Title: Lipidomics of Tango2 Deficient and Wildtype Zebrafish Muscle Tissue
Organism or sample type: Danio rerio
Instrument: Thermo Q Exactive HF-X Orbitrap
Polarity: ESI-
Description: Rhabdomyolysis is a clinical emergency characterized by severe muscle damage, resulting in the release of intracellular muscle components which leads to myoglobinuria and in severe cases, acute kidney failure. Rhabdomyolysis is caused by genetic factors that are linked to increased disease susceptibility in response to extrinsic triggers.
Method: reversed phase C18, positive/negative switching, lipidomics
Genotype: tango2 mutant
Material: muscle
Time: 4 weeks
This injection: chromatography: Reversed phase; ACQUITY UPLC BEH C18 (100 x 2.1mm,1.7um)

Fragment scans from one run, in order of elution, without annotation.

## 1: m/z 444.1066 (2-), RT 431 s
160.842, 1000; 162.839, 91; 215.724, 38; 215.750, 146; 444.107, 337

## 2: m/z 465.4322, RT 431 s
55.991, 25; 96.959, 40; 146.938, 39; 157.115, 25; 445.000, 24; 465.432, 1000

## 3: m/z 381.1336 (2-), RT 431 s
55.712, 27; 55.715, 23; 60.697, 34; 60.700, 50; 78.378, 24; 78.694, 23; 78.813, 23; 86.948, 23; 89.972, 29; 90.823, 23; 96.959, 117; 108.468, 26; 126.880, 36; 154.053, 95; 208.075, 125; 216.412, 240; 240.041, 24; 240.064, 132; 320.998, 75; 340.982, 165; 360.994, 81; 381.135, 1000

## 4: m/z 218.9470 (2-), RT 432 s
60.927, 93; 61.987, 67; 127.870, 73; 128.870, 63; 129.867, 194; 132.990, 92; 158.892, 115; 160.842, 1000; 166.867, 67; 170.987, 168; 174.990, 422; 175.037, 116; 178.992, 258; 184.876, 111; 190.992, 115; 198.982, 198; 199.001, 262; 201.835, 188; 201.880, 107; 202.887, 132; 237.857, 68

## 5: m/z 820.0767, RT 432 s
76.967, 127; 168.933, 137; 255.124, 140; 301.701, 156; 353.393, 137; 820.072, 1000

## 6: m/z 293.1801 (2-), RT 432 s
60.925, 19; 96.959, 512; 164.835, 16; 252.989, 29; 272.998, 47; 293.180, 1000

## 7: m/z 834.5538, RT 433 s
60.920, 237; 60.923, 722; 120.917, 238; 131.846, 191; 148.854, 266; 255.234, 720; 347.261, 1000; 516.804, 243; 702.559, 347; 768.904, 256; 824.729, 227

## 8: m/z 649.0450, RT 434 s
63.909, 12; 122.957, 18; 213.016, 30; 218.172, 78; 347.014, 16; 367.020, 20; 435.024, 193; 580.044, 21; 629.037, 45; 649.046, 1000

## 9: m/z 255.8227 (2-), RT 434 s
219.846, 1000

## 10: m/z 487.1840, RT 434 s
60.925, 75; 60.928, 44; 64.980, 34; 73.040, 735; 85.040, 73; 173.058, 77; 211.242, 33; 212.079, 34; 218.016, 36; 230.269, 32; 259.107, 1000; 301.119, 49; 378.994, 35; 382.281, 38; 487.183, 600

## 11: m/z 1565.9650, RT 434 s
276.006, 600; 394.759, 592; 711.079, 1000; 1147.091, 726

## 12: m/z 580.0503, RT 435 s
96.027, 7; 218.128, 34; 291.901, 10; 303.082, 7; 367.036, 84; 453.984, 7; 471.036, 9; 491.046, 17; 559.035, 23; 560.044, 24; 580.050, 1000

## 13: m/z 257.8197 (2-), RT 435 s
219.846, 482; 221.842, 1000

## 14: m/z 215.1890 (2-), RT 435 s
122.893, 45; 125.872, 1000; 126.880, 81; 128.995, 53; 157.863, 272; 159.042, 33; 166.992, 110; 182.859, 158; 186.897, 37; 194.987, 212; 195.006, 49; 219.102, 31; 219.127, 63

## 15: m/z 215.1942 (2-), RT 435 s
60.925, 49; 122.893, 34; 125.872, 1000; 126.880, 68; 128.995, 47; 157.863, 269; 159.043, 37; 166.992, 113; 170.871, 36; 182.859, 149; 186.999, 30; 194.987, 204; 195.007, 50

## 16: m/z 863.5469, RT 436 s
60.924, 741; 60.927, 806; 95.052, 486; 213.015, 1000; 287.961, 473; 322.729, 550; 419.923, 510; 701.305, 834

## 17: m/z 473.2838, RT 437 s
83.867, 18; 107.899, 17; 124.064, 17; 162.839, 55; 187.157, 17; 205.159, 34; 259.108, 18; 349.383, 18; 432.986, 35; 452.983, 24; 473.284, 1000

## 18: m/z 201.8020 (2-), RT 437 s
141.867, 39; 159.893, 82; 164.836, 1000; 166.833, 334; 201.802, 826; 219.845, 49

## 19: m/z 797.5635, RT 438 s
96.959, 34; 218.999, 73; 283.265, 1000; 513.289, 101; 797.562, 468

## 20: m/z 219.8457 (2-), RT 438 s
125.872, 16; 160.842, 519; 201.835, 25; 202.887, 16; 219.846, 1000

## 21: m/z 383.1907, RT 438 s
83.049, 109; 84.938, 101; 99.925, 439; 100.933, 155; 115.920, 147; 116.928, 1000; 218.929, 35; 218.953, 45; 302.986, 41; 342.985, 54; 362.991, 64; 371.188, 45; 383.190, 991

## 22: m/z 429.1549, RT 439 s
161.893, 84; 162.893, 1000; 283.264, 49; 341.216, 34; 429.155, 787

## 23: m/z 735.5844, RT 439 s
80.097, 402; 218.981, 566; 219.005, 1000; 493.738, 454

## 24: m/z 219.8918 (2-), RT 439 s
125.872, 32; 160.842, 1000; 201.835, 32; 219.891, 104

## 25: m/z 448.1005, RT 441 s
162.839, 76; 164.836, 1000; 411.135, 31; 448.101, 570

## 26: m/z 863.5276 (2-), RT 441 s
217.233, 427; 217.258, 1000; 301.705, 188; 367.015, 226; 435.023, 823; 580.047, 268; 629.038, 233; 650.050, 278; 1362.858, 184

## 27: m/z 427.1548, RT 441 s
80.964, 52; 159.893, 184; 160.892, 1000; 215.756, 68; 215.783, 57; 427.155, 870

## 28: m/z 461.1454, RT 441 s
89.999, 45; 161.894, 59; 162.893, 796; 215.747, 298; 215.774, 245; 301.705, 91; 400.986, 72; 420.987, 119; 429.156, 1000; 440.997, 213

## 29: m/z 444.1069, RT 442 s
160.842, 1000; 409.137, 30; 444.107, 350

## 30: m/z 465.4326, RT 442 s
96.959, 54; 116.927, 12; 146.938, 23; 163.208, 9; 190.928, 10; 211.115, 14; 221.276, 12; 257.921, 10; 261.763, 10; 424.997, 12; 430.000, 15; 465.433, 1000

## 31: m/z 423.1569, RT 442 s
156.894, 1000; 216.871, 39; 216.899, 39; 423.157, 779

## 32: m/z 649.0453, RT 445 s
59.030, 12; 95.997, 12; 96.006, 15; 105.982, 12; 157.985, 13; 188.164, 15; 213.014, 26; 347.011, 18; 387.023, 29; 435.023, 212; 580.048, 18; 629.035, 39; 649.046, 1000

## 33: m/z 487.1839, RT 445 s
73.040, 758; 85.039, 80; 160.842, 41; 162.894, 53; 173.058, 98; 179.080, 34; 259.107, 1000; 259.139, 48; 286.223, 32; 455.171, 46; 466.986, 37; 487.185, 585

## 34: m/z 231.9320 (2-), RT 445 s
60.925, 94; 84.938, 226; 85.946, 70; 99.925, 839; 100.933, 404; 113.941, 94; 115.920, 553; 116.928, 474; 127.869, 440; 129.936, 327; 141.936, 60; 142.944, 291; 143.951, 415; 144.923, 245; 147.946, 96; 157.931, 119; 159.860, 108; 160.046, 60; 175.941, 1000; 186.934, 435; 187.941, 585; 218.924, 82

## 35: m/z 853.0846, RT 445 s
61.988, 137; 78.958, 143; 215.767, 589; 215.793, 1000; 277.220, 164; 624.882, 142; 724.864, 133; 733.894, 154; 736.330, 146; 792.709, 139; 853.086, 807

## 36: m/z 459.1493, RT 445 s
159.893, 50; 160.892, 330; 215.767, 190; 245.091, 1000; 427.156, 424; 459.151, 279

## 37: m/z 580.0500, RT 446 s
60.927, 22; 367.036, 86; 488.856, 8; 491.043, 12; 497.704, 9; 521.453, 10; 559.039, 18; 560.045, 22; 566.256, 8; 580.050, 1000

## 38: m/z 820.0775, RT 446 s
60.909, 66; 78.958, 100; 168.043, 56; 197.887, 35; 201.124, 37; 215.120, 626; 221.927, 35; 224.070, 48; 231.214, 71; 233.847, 39; 265.295, 34; 275.202, 958; 275.234, 59; 277.217, 1000; 358.819, 36; 641.115, 43; 732.763, 43; 760.505, 60; 820.071, 78

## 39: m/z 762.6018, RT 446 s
60.924, 122; 61.987, 1000; 77.112, 63; 275.202, 183; 276.206, 301; 277.217, 319; 278.221, 211; 279.226, 94; 301.704, 159; 391.988, 58; 424.740, 58; 702.563, 79

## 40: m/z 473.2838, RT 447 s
68.037, 10; 162.839, 153; 163.839, 16; 164.835, 28; 205.160, 41; 218.121, 34; 218.148, 33; 224.976, 11; 345.926, 10; 374.968, 11; 394.006, 13; 402.991, 11; 408.391, 12; 432.996, 13; 452.980, 15; 473.284, 1000

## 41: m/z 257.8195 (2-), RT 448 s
219.846, 454; 221.842, 1000

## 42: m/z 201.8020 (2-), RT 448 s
141.868, 37; 159.893, 63; 164.836, 1000; 166.833, 305; 201.802, 835

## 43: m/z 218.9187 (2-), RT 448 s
160.842, 1000; 170.987, 34; 174.990, 127; 175.037, 36; 178.992, 71; 190.992, 40; 198.981, 50; 199.000, 85; 201.835, 58

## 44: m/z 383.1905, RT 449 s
83.049, 116; 84.938, 112; 99.925, 467; 100.932, 176; 115.920, 234; 116.928, 1000; 125.872, 37; 218.982, 67; 219.008, 114; 253.255, 43; 255.772, 34; 274.997, 35; 297.016, 34; 316.983, 47; 321.318, 44; 322.993, 69; 337.350, 47; 339.200, 55; 342.995, 72; 362.991, 98; 371.192, 67; 383.189, 930

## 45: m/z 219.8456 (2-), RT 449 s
129.867, 10; 160.842, 277; 184.876, 13; 201.835, 23; 201.881, 10; 202.886, 13; 218.168, 9; 219.846, 1000

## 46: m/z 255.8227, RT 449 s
219.845, 1000

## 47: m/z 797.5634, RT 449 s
114.141, 73; 155.101, 86; 235.298, 113; 283.264, 1000; 363.373, 80; 797.560, 518

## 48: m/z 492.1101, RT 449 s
106.073, 36; 162.838, 48; 184.876, 131; 202.843, 131; 202.887, 136; 217.867, 53; 220.853, 1000; 301.707, 57; 312.243, 30; 456.133, 610; 472.028, 43; 492.115, 57

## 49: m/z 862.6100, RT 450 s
213.015, 398; 215.968, 251; 215.994, 1000; 272.111, 143; 826.981, 127

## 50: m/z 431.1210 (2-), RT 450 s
57.009, 39; 60.741, 60; 143.050, 45; 154.222, 30; 164.895, 37; 171.057, 47; 173.058, 439; 187.098, 42; 199.037, 622; 208.107, 32; 211.071, 31; 215.976, 323; 229.126, 30; 231.010, 58; 231.075, 1000; 231.101, 53; 342.985, 32; 370.991, 48; 390.991, 93; 411.008, 114

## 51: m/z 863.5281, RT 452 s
213.014, 802; 218.938, 1000; 347.047, 249; 435.021, 389; 611.676, 231; 666.817, 307; 772.075, 274

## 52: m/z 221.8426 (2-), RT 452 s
161.894, 7; 162.839, 199; 166.866, 6; 176.837, 25; 186.873, 10; 202.887, 6; 203.832, 22; 203.875, 8; 204.883, 10; 218.920, 7; 218.945, 7; 219.845, 7; 221.842, 1000

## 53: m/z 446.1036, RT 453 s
160.842, 41; 162.839, 1000; 215.884, 86; 446.104, 411

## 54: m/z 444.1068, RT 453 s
160.842, 1000; 409.138, 30; 444.107, 370

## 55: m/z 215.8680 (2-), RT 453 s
125.872, 1000; 126.880, 86; 157.863, 298; 170.870, 45

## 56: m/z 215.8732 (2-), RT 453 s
125.872, 1000; 126.880, 80; 157.863, 314; 170.871, 32

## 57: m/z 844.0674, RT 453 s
60.922, 1000; 78.098, 409; 701.659, 642; 764.835, 456; 844.067, 415

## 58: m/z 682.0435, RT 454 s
60.932, 86; 88.866, 40; 102.088, 41; 143.011, 254; 213.014, 363; 262.893, 39; 297.848, 39; 421.115, 41; 453.034, 1000; 538.919, 39; 650.057, 93; 682.042, 486

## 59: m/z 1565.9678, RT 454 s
171.835, 274; 220.716, 292; 296.232, 279; 301.652, 1000; 710.995, 286; 711.192, 597; 946.987, 314; 1010.634, 308; 1354.490, 336

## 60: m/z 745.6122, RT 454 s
60.934, 923; 61.922, 275; 162.840, 348; 712.493, 1000

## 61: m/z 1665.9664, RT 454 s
460.178, 539; 535.770, 521; 669.082, 494; 712.538, 1000

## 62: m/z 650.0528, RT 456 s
60.926, 97; 65.933, 37; 85.884, 31; 154.013, 31; 213.014, 174; 301.711, 48; 304.179, 35; 367.018, 40; 435.023, 128; 436.025, 65; 604.095, 31; 650.051, 1000

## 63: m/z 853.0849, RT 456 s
131.082, 171; 135.179, 201; 213.015, 230; 299.081, 202; 301.702, 373; 303.171, 206; 335.139, 230; 348.326, 184; 777.330, 202; 853.084, 1000
